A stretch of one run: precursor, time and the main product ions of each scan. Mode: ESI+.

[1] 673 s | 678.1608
mass, Rel. Int.
108.091, 16
117.096, 49
157.108, 16
157.126, 22
175.137, 38
186.128, 19
233.180, 21
313.201, 13
331.213, 15
351.228, 23
371.243, 19
380.249, 35
380.749, 16
389.254, 40
409.271, 48
409.771, 16
429.283, 15
438.290, 62
438.792, 28
447.295, 65
467.311, 40
467.814, 19
496.332, 32
496.833, 22
505.337, 50
525.356, 27
525.853, 13
554.373, 17
554.872, 12
563.382, 36
621.421, 34
674.457, 19
674.703, 100
674.956, 97
675.206, 61
675.452, 33

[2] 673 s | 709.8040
mass, Rel. Int.
686.806, 91
687.141, 100
687.476, 65
687.808, 30
688.144, 15
688.479, 4
706.155, 24
706.488, 49
706.738, 5
706.824, 41
706.984, 3
707.156, 17
707.481, 14
707.722, 11
707.823, 4
707.973, 9
708.223, 6

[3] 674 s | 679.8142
mass, Rel. Int.
87.049, 20
99.085, 29
108.091, 24
115.080, 28
117.095, 80
157.109, 20
157.126, 28
175.137, 71
186.127, 35
233.178, 30
313.202, 36
331.211, 25
351.225, 20
371.242, 26
380.249, 44
380.750, 20
389.254, 71
409.270, 73
409.771, 21
438.291, 71
438.793, 25
447.295, 100
448.301, 23
467.311, 71
467.815, 29
496.331, 63
496.832, 19
505.337, 84
506.338, 19
525.353, 38
554.375, 25
563.377, 79
564.381, 21
583.393, 24
621.420, 82
622.421, 23

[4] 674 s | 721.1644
mass, Rel. Int.
99.085, 4
117.095, 7
175.137, 4
186.127, 3
373.240, 3
375.236, 4
380.252, 5
389.254, 5
402.263, 4
431.283, 7
431.783, 3
433.277, 4
438.293, 5
438.790, 3
447.293, 7
460.300, 4
460.809, 4
467.310, 5
489.324, 4
496.333, 4
505.338, 6
518.348, 4
547.362, 5
563.377, 4
621.421, 5
665.442, 3
679.463, 4
701.481, 9
701.812, 7
702.152, 7
702.487, 4
717.739, 5
717.992, 4
718.486, 5
718.731, 5
721.163, 100

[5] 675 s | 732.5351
mass, Rel. Int.
117.095, 100
175.137, 70
233.178, 55
361.224, 41
366.232, 44
380.248, 53
389.250, 64
395.253, 64
409.267, 58
419.264, 70
424.275, 81
438.290, 76
447.294, 86
453.295, 86
453.797, 50
460.304, 43
467.310, 85
477.306, 56
482.318, 85
482.819, 41
496.333, 61
496.831, 40
505.334, 62
511.340, 66
525.355, 60
540.356, 58
563.378, 71
569.379, 56
593.390, 42
621.418, 75
651.430, 50
679.463, 83
686.805, 42
687.142, 47
709.475, 74
728.999, 39

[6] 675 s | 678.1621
mass, Rel. Int.
108.090, 11
115.080, 15
117.095, 45
157.126, 13
175.136, 34
186.127, 12
233.178, 14
351.227, 10
371.244, 13
380.249, 24
389.253, 39
409.268, 35
409.773, 11
438.291, 39
438.789, 14
447.295, 43
448.301, 10
467.310, 42
467.814, 15
468.313, 11
496.329, 23
496.834, 16
505.337, 30
525.353, 21
554.370, 16
554.875, 12
563.377, 30
621.421, 34
622.419, 10
674.450, 25
674.701, 100
674.953, 94
675.203, 70
675.453, 30
675.710, 13
675.954, 10

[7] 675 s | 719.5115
mass, Rel. Int.
99.085, 31
117.095, 61
157.125, 28
175.137, 39
186.128, 30
233.178, 32
375.238, 33
380.252, 31
389.252, 38
402.262, 42
409.268, 36
431.285, 33
433.279, 36
438.289, 55
447.292, 58
460.300, 31
460.805, 27
489.327, 36
491.322, 26
496.334, 36
505.335, 47
518.343, 40
549.361, 34
563.379, 39
607.401, 31
621.423, 51
665.445, 48
679.464, 43
701.481, 53
701.817, 40
716.158, 69
716.493, 100
716.825, 57
717.491, 46
717.738, 52
717.991, 47

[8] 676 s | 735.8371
mass, Rel. Int.
99.086, 3
117.095, 5
157.125, 2
175.136, 3
233.177, 2
366.231, 3
380.246, 2
389.252, 4
395.252, 4
409.269, 3
419.263, 4
424.273, 4
438.289, 5
447.294, 4
453.293, 4
453.794, 2
467.308, 3
477.302, 3
482.316, 5
496.330, 3
496.830, 2
505.336, 4
511.337, 3
511.840, 2
525.353, 2
540.357, 3
540.858, 2
563.376, 3
569.380, 2
593.387, 2
621.417, 3
651.428, 3
679.459, 3
687.140, 2
709.470, 3
735.837, 100

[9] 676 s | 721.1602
mass, Rel. Int.
99.085, 3
117.095, 6
157.126, 3
175.136, 4
186.127, 4
373.240, 4
375.237, 3
380.247, 4
389.252, 5
402.262, 5
402.763, 4
409.267, 5
431.283, 6
433.278, 5
438.287, 6
447.293, 5
460.303, 5
467.308, 6
489.322, 6
491.320, 4
496.332, 3
505.334, 5
518.346, 5
518.847, 3
525.352, 3
547.360, 4
549.362, 3
563.379, 3
607.402, 4
621.417, 4
665.442, 4
679.463, 5
701.483, 3
701.814, 4
717.732, 3
721.161, 100

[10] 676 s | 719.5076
mass, Rel. Int.
99.085, 40
115.079, 52
117.095, 98
157.127, 52
175.136, 61
233.176, 63
375.237, 52
380.245, 54
389.250, 56
402.260, 67
409.267, 63
431.281, 78
433.276, 75
438.289, 90
447.293, 100
460.301, 75
467.308, 86
489.319, 93
491.319, 69
496.330, 69
496.831, 46
505.332, 87
518.339, 51
549.357, 58
563.375, 60
607.400, 62
621.422, 75
665.439, 67
679.461, 88
701.477, 45
716.151, 57
716.488, 65
716.823, 60
717.482, 80
717.733, 77
717.987, 75

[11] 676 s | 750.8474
mass, Rel. Int.
99.085, 4
117.095, 8
157.126, 4
175.136, 6
233.176, 3
347.209, 3
388.244, 6
389.249, 7
405.246, 5
409.269, 7
409.770, 4
417.266, 6
438.290, 6
446.287, 6
447.290, 7
463.290, 4
467.311, 8
475.307, 7
475.807, 3
496.330, 5
504.329, 7
504.830, 4
505.332, 7
525.346, 3
533.348, 6
554.372, 4
562.370, 4
563.375, 6
591.390, 4
620.414, 3
621.417, 5
679.459, 5
687.141, 3
695.460, 4
737.502, 7
750.846, 100

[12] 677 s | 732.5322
mass, Rel. Int.
99.085, 44
117.095, 100
157.125, 47
175.136, 74
233.178, 36
313.199, 38
366.231, 39
380.247, 48
389.253, 69
395.251, 63
409.269, 67
419.262, 58
424.274, 67
431.284, 45
438.291, 79
447.293, 73
453.293, 94
460.299, 40
467.310, 82
477.305, 55
482.315, 80
482.817, 42
496.333, 48
505.335, 75
511.336, 80
525.354, 48
540.356, 61
563.376, 54
569.376, 38
593.385, 48
621.418, 63
651.427, 56
679.460, 70
706.484, 52
706.820, 42
709.468, 49

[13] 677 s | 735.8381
mass, Rel. Int.
99.085, 2
117.095, 4
157.126, 2
175.136, 2
380.249, 2
389.251, 3
395.255, 3
409.268, 3
409.774, 2
419.263, 3
424.274, 4
438.289, 4
447.293, 4
453.294, 5
453.795, 2
460.304, 2
467.313, 3
477.303, 3
482.316, 4
482.818, 2
496.332, 3
505.335, 3
511.335, 4
525.350, 2
535.345, 2
540.357, 3
540.860, 2
563.376, 3
569.380, 2
593.388, 2
621.419, 3
651.426, 2
679.461, 3
709.469, 3
733.235, 2
735.838, 100

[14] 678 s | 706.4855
mass, Rel. Int.
117.095, 5
157.108, 3
175.135, 5
186.128, 5
233.177, 4
313.197, 3
331.213, 3
351.227, 4
371.243, 3
380.246, 6
380.753, 4
389.252, 8
409.268, 9
409.771, 5
438.290, 10
438.792, 5
447.293, 11
467.310, 10
467.813, 4
496.332, 8
496.837, 4
505.335, 8
525.353, 6
554.376, 3
563.377, 7
564.379, 3
621.420, 6
622.424, 3
679.460, 8
680.465, 3
686.804, 26
687.138, 28
687.471, 16
687.806, 7
703.478, 3
706.485, 100

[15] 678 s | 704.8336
mass, Rel. Int.
117.095, 12
157.109, 6
157.124, 6
175.136, 10
186.126, 6
233.177, 8
331.210, 6
380.246, 8
380.750, 7
389.253, 13
409.270, 16
438.288, 18
447.294, 20
467.308, 11
467.814, 8
496.331, 14
496.834, 6
505.333, 14
525.354, 10
525.856, 6
554.372, 8
563.378, 16
564.380, 5
621.419, 15
622.424, 6
679.461, 15
685.706, 6
686.804, 31
687.141, 32
687.473, 17
701.480, 55
701.813, 100
702.149, 57
702.481, 30
702.817, 11
703.222, 7

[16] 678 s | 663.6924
mass, Rel. Int.
89.065, 5
115.082, 4
117.095, 8
133.091, 5
175.135, 3
177.115, 4
226.953, 5
367.221, 4
374.227, 4
381.239, 3
388.244, 5
396.249, 3
403.252, 4
417.266, 4
419.255, 4
425.261, 4
432.271, 3
439.279, 5
446.287, 4
453.294, 4
468.297, 4
475.309, 4
482.317, 3
483.307, 4
490.318, 5
511.336, 3
512.334, 5
533.348, 4
562.373, 4
563.369, 5
577.370, 5
592.383, 5
621.409, 4
653.408, 4
660.690, 4
663.693, 100

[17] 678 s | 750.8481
mass, Rel. Int.
117.095, 7
165.105, 4
175.137, 4
186.127, 5
215.149, 4
359.225, 7
380.246, 5
388.243, 7
389.250, 6
409.272, 6
409.765, 4
417.264, 6
419.270, 4
438.289, 10
446.288, 6
446.789, 4
447.292, 7
463.287, 4
467.313, 6
475.311, 7
496.332, 5
504.329, 6
504.829, 4
505.333, 7
525.348, 4
533.342, 5
562.372, 5
563.374, 6
591.394, 4
621.418, 8
679.461, 4
695.454, 5
706.480, 4
735.840, 4
737.498, 7
750.847, 100

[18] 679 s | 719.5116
mass, Rel. Int.
99.085, 56
115.080, 43
117.095, 100
157.127, 47
175.136, 81
186.128, 42
233.179, 42
375.238, 53
380.250, 55
389.251, 68
402.262, 75
409.271, 78
409.773, 42
431.284, 79
433.278, 74
438.292, 89
447.297, 84
460.306, 82
467.313, 79
489.325, 93
489.829, 42
491.322, 68
496.334, 71
496.836, 49
505.337, 75
518.347, 65
525.353, 49
547.368, 50
549.361, 61
563.377, 70
607.406, 70
621.420, 80
665.449, 64
679.466, 73
717.490, 49
717.741, 65

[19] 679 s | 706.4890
mass, Rel. Int.
117.094, 5
157.126, 3
175.136, 5
186.128, 4
233.178, 3
313.202, 3
331.212, 3
351.229, 3
371.244, 3
380.249, 6
389.253, 7
409.272, 9
409.771, 4
438.292, 8
438.794, 3
447.295, 8
467.313, 9
467.816, 4
496.334, 6
496.834, 4
505.337, 7
525.354, 6
525.859, 3
554.375, 4
554.877, 3
563.380, 6
583.397, 3
621.421, 7
622.421, 3
679.463, 9
680.467, 3
686.807, 10
687.140, 12
687.476, 7
687.810, 3
706.488, 100

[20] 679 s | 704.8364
mass, Rel. Int.
87.049, 20
99.085, 19
117.095, 42
157.107, 18
175.137, 37
186.128, 23
233.178, 26
331.213, 16
351.227, 19
380.249, 20
389.255, 41
409.271, 47
409.773, 21
438.290, 52
438.792, 27
447.297, 61
467.311, 57
467.813, 31
496.334, 54
496.834, 23
505.336, 50
525.355, 32
525.857, 25
554.879, 17
563.380, 44
564.377, 16
621.419, 42
679.465, 60
680.466, 19
686.805, 50
687.139, 48
687.475, 16
701.484, 69
701.818, 100
702.151, 72
702.485, 32

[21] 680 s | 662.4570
mass, Rel. Int.
99.085, 23
117.096, 38
133.088, 19
158.969, 19
175.136, 24
226.956, 28
409.271, 21
417.257, 26
432.279, 27
438.293, 23
439.279, 22
447.291, 26
453.296, 28
460.306, 22
475.309, 26
490.317, 21
504.333, 23
505.327, 27
511.337, 21
526.339, 20
534.340, 21
540.359, 25
541.357, 27
562.371, 34
563.373, 19
577.386, 23
620.425, 20
639.399, 19
653.418, 22
658.953, 56
659.201, 93
659.453, 100
659.708, 61
659.945, 45
660.200, 25
660.437, 34

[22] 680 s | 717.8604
mass, Rel. Int.
99.086, 45
117.096, 100
157.125, 37
175.137, 61
233.179, 44
344.222, 36
373.242, 57
375.237, 56
380.249, 45
389.252, 57
402.264, 81
409.270, 80
431.284, 94
433.280, 66
438.291, 90
438.794, 39
447.297, 81
460.304, 92
467.311, 87
489.324, 90
489.827, 41
491.321, 56
496.333, 73
496.835, 38
505.338, 61
518.343, 79
525.353, 62
547.368, 48
549.364, 41
554.375, 39
563.378, 54
576.389, 38
607.408, 48
621.419, 72
665.449, 58
679.461, 69

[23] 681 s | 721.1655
mass, Rel. Int.
99.085, 2
117.096, 5
175.137, 3
186.128, 2
373.241, 2
375.239, 3
380.249, 3
389.254, 3
402.263, 4
409.272, 4
431.283, 5
433.281, 4
438.292, 4
438.795, 2
447.297, 4
460.305, 5
460.809, 3
467.312, 5
489.326, 4
489.827, 2
491.323, 3
496.333, 3
505.338, 3
518.347, 4
525.352, 2
547.369, 3
547.874, 2
549.363, 3
554.379, 2
563.381, 3
576.392, 2
607.407, 3
621.423, 3
665.447, 4
679.465, 3
721.166, 100

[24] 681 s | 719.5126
mass, Rel. Int.
99.086, 37
117.096, 100
157.127, 49
175.137, 75
186.129, 45
233.180, 51
373.241, 61
375.239, 57
380.250, 59
389.253, 52
402.263, 70
409.271, 69
431.283, 77
431.783, 38
433.279, 75
438.292, 77
447.295, 80
460.305, 87
467.314, 77
489.325, 68
489.827, 39
491.323, 71
496.334, 51
505.340, 67
518.346, 59
525.357, 46
547.367, 54
549.366, 65
563.381, 71
607.406, 64
621.420, 69
665.451, 63
679.465, 75
717.490, 39
717.738, 67
717.990, 54

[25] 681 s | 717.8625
mass, Rel. Int.
117.096, 85
157.126, 53
175.137, 57
186.129, 47
233.178, 49
344.220, 40
373.242, 56
375.240, 58
380.250, 73
389.253, 65
402.263, 69
402.765, 40
409.271, 74
431.285, 97
431.783, 42
433.280, 76
438.293, 93
438.794, 41
447.296, 83
460.306, 100
467.313, 84
489.329, 75
489.829, 44
491.320, 55
496.336, 67
505.339, 71
518.347, 73
518.848, 43
525.354, 49
547.366, 46
549.363, 50
563.382, 55
607.408, 53
621.424, 72
665.449, 58
679.463, 75

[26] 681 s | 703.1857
mass, Rel. Int.
117.096, 58
157.109, 26
157.128, 34
175.137, 52
186.128, 43
233.179, 40
313.202, 25
331.212, 27
351.228, 34
371.244, 34
380.251, 67
389.255, 76
409.270, 91
409.771, 37
438.293, 100
438.794, 41
447.296, 97
448.299, 25
467.314, 94
467.813, 46
496.334, 75
496.838, 36
505.338, 81
506.341, 24
525.356, 64
525.855, 40
554.377, 34
563.379, 72
564.383, 25
583.396, 32
621.421, 71
679.464, 76
680.468, 27
700.220, 23
700.475, 28
701.483, 53

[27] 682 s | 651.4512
mass, Rel. Int.
117.096, 76
133.091, 70
144.083, 50
151.090, 43
157.127, 56
388.244, 63
395.251, 51
410.260, 48
417.269, 67
431.280, 70
432.782, 48
439.286, 46
460.308, 49
468.298, 58
475.308, 79
477.308, 47
482.321, 74
483.316, 44
490.319, 56
497.329, 60
504.328, 58
511.342, 51
512.342, 65
519.336, 56
525.355, 47
533.351, 53
541.351, 61
555.363, 62
577.386, 67
593.391, 47
606.404, 49
648.443, 97
648.785, 47
648.933, 87
649.181, 49
649.434, 100

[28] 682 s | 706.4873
mass, Rel. Int.
99.085, 2
117.095, 4
157.125, 2
175.137, 3
186.128, 2
313.201, 3
331.213, 2
351.228, 3
371.243, 3
380.248, 5
380.751, 2
389.252, 6
409.270, 8
409.770, 3
438.290, 8
438.792, 4
447.295, 8
467.311, 8
467.812, 4
496.331, 7
496.834, 3
505.337, 6
525.355, 5
525.854, 3
554.374, 3
554.877, 2
563.378, 7
564.381, 2
583.393, 2
621.420, 6
622.424, 2
679.461, 7
680.466, 3
686.807, 2
687.142, 2
706.488, 100

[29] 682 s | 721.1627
mass, Rel. Int.
117.095, 4
157.126, 2
175.137, 3
186.128, 2
373.238, 2
375.238, 2
380.248, 3
389.253, 3
402.263, 4
409.268, 4
431.282, 5
431.784, 2
433.278, 3
438.290, 4
438.793, 2
447.295, 4
460.303, 4
467.309, 4
467.812, 2
489.323, 4
489.827, 2
491.320, 2
496.334, 3
496.834, 2
505.335, 3
518.345, 3
518.847, 2
525.353, 3
547.366, 3
549.362, 2
563.378, 3
607.404, 3
621.420, 3
665.444, 3
679.462, 4
721.164, 100

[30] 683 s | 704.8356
mass, Rel. Int.
117.095, 76
157.108, 29
157.125, 26
175.136, 56
186.127, 49
233.177, 28
313.202, 32
351.228, 35
371.244, 33
380.249, 59
380.750, 25
389.253, 82
409.270, 75
409.771, 32
438.290, 100
438.792, 49
447.295, 98
448.298, 25
467.311, 90
467.814, 48
496.331, 77
496.836, 37
505.335, 86
525.354, 61
525.854, 34
554.373, 44
554.877, 24
563.377, 81
583.394, 28
612.414, 23
621.421, 86
622.424, 33
679.463, 93
680.467, 32
701.481, 29
701.817, 36

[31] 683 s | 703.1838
mass, Rel. Int.
117.095, 47
157.107, 31
157.126, 21
175.137, 40
186.128, 31
233.179, 28
313.200, 31
351.227, 29
371.241, 25
380.249, 58
389.253, 66
409.270, 83
409.772, 34
438.291, 100
438.792, 38
447.294, 81
448.297, 20
467.312, 85
467.812, 37
496.332, 71
496.834, 32
505.337, 73
525.354, 58
525.856, 30
554.375, 36
554.878, 20
563.378, 62
583.401, 25
621.419, 74
622.422, 21
679.462, 78
680.465, 28
699.967, 22
700.220, 34
700.468, 25
701.479, 27

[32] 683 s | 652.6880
mass, Rel. Int.
115.082, 3
133.090, 3
157.124, 2
175.136, 2
366.232, 3
388.244, 3
389.253, 3
395.254, 2
396.247, 3
410.261, 3
417.265, 3
417.768, 3
432.269, 3
439.275, 3
447.290, 3
463.291, 2
467.308, 3
468.300, 4
475.313, 3
477.313, 3
482.318, 3
482.815, 2
490.310, 3
491.320, 4
496.329, 3
505.326, 4
511.340, 3
519.339, 3
526.338, 4
533.351, 4
540.360, 2
541.343, 2
541.847, 3
549.356, 2
591.892, 3
652.689, 100

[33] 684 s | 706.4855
mass, Rel. Int.
99.085, 2
117.095, 5
157.106, 2
175.136, 3
186.126, 3
233.176, 2
313.201, 3
331.211, 2
342.220, 2
351.227, 3
371.242, 2
380.248, 5
380.748, 2
389.252, 5
409.269, 7
409.769, 3
438.289, 8
438.792, 4
447.294, 7
448.295, 2
467.311, 7
467.810, 4
496.331, 7
496.833, 4
505.336, 6
525.352, 5
525.854, 3
554.372, 4
554.872, 2
563.377, 5
583.394, 2
621.417, 5
622.422, 2
679.460, 7
680.464, 2
706.486, 100

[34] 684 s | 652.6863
mass, Rel. Int.
89.067, 2
117.095, 5
133.090, 4
175.136, 3
361.226, 3
402.251, 3
403.248, 3
417.262, 3
418.259, 3
424.275, 4
431.282, 4
438.291, 4
439.779, 3
446.288, 3
453.299, 5
460.303, 4
467.299, 4
469.295, 2
475.300, 2
482.313, 5
482.816, 3
489.312, 3
496.334, 2
497.324, 3
504.330, 3
505.317, 3
525.361, 4
548.358, 3
554.375, 3
563.374, 3
569.367, 3
576.386, 3
623.395, 3
628.408, 2
649.411, 3
652.686, 100

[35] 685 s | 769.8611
mass, Rel. Int.
99.085, 3
115.079, 2
117.096, 4
157.125, 2
175.136, 4
186.127, 3
388.243, 2
389.253, 2
409.268, 4
409.773, 3
417.266, 4
431.281, 2
438.289, 3
446.283, 5
447.293, 3
463.287, 3
467.312, 3
475.305, 3
482.316, 3
496.333, 3
504.327, 4
505.336, 3
511.334, 3
525.353, 2
533.349, 4
562.365, 3
563.377, 3
621.417, 4
679.461, 3
695.451, 3
720.829, 3
721.164, 3
721.494, 3
737.498, 3
753.494, 2
769.859, 100

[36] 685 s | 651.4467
mass, Rel. Int.
90.981, 21
99.084, 21
117.097, 47
133.089, 41
226.953, 23
331.196, 26
359.229, 20
366.238, 22
373.236, 32
417.268, 23
431.780, 23
438.287, 30
449.276, 29
460.305, 36
460.805, 29
467.306, 44
467.808, 35
482.315, 25
489.318, 26
496.833, 21
505.329, 30
525.349, 28
533.349, 25
534.333, 22
540.358, 33
540.857, 24
541.357, 28
562.372, 22
621.407, 25
648.190, 21
648.441, 100
648.771, 20
648.933, 21
649.415, 27
651.443, 27

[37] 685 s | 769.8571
mass, Rel. Int.
99.085, 3
117.094, 5
133.090, 3
157.125, 4
175.135, 4
186.127, 3
380.247, 3
388.242, 3
405.245, 3
409.267, 3
417.268, 3
438.289, 4
446.284, 4
447.291, 5
453.294, 2
463.288, 2
467.305, 3
475.309, 4
496.331, 3
504.324, 5
504.831, 2
505.336, 4
533.346, 3
533.849, 2
562.367, 4
563.371, 3
621.416, 3
679.460, 4
695.450, 2
706.479, 2
720.825, 3
721.158, 4
721.493, 3
737.502, 4
753.498, 3
769.858, 100

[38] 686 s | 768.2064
mass, Rel. Int.
99.085, 44
117.095, 100
157.125, 51
175.136, 86
186.127, 39
233.178, 34
388.242, 46
389.249, 35
405.247, 36
409.269, 39
417.264, 44
417.764, 38
438.286, 37
446.285, 50
447.292, 62
460.300, 36
463.290, 45
467.309, 60
475.308, 56
475.808, 39
496.328, 47
504.326, 52
505.331, 65
533.848, 36
562.370, 47
563.374, 55
579.369, 42
591.389, 34
621.418, 41
679.460, 51
720.821, 34
721.156, 49
721.493, 46
737.500, 43
753.500, 43
765.192, 39

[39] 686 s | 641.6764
mass, Rel. Int.
117.093, 3
133.090, 3
157.128, 4
366.231, 3
395.253, 3
409.269, 3
424.281, 3
431.276, 3
438.289, 4
447.283, 2
453.294, 3
461.289, 3
475.298, 3
477.310, 3
482.313, 3
489.320, 4
497.319, 3
518.333, 3
519.335, 3
525.846, 3
526.341, 3
547.359, 3
554.368, 2
621.408, 2
628.404, 3
639.393, 2
641.677, 100

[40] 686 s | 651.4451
mass, Rel. Int.
117.096, 40
361.221, 33
380.247, 48
389.248, 31
417.267, 43
424.277, 53
431.282, 33
438.289, 76
439.283, 33
447.280, 35
454.286, 32
461.290, 36
467.306, 43
489.318, 38
490.321, 37
496.328, 37
504.334, 37
505.316, 49
511.332, 36
518.343, 49
541.355, 30
547.357, 30
563.360, 33
567.328, 38
583.391, 43
614.396, 37
621.407, 45
625.399, 31
639.391, 35
643.421, 30
648.203, 72
648.450, 100
648.688, 45
648.941, 31
649.416, 49

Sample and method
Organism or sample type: Mus musculus
Mass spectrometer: impact
Study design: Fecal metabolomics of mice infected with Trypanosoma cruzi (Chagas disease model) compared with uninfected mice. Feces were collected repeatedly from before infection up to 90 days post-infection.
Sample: material: feces; health: Chagas disease (infected); infection phase: post; time: day 7 post-infection; latitude and longitude as deposited: 32.84 N, 117.26 W; treatment: Trypanosoma cruzi infection (CL+Luc); extract: 50% methanol; method: LC-MS C18 positive ESI, maXis Impact
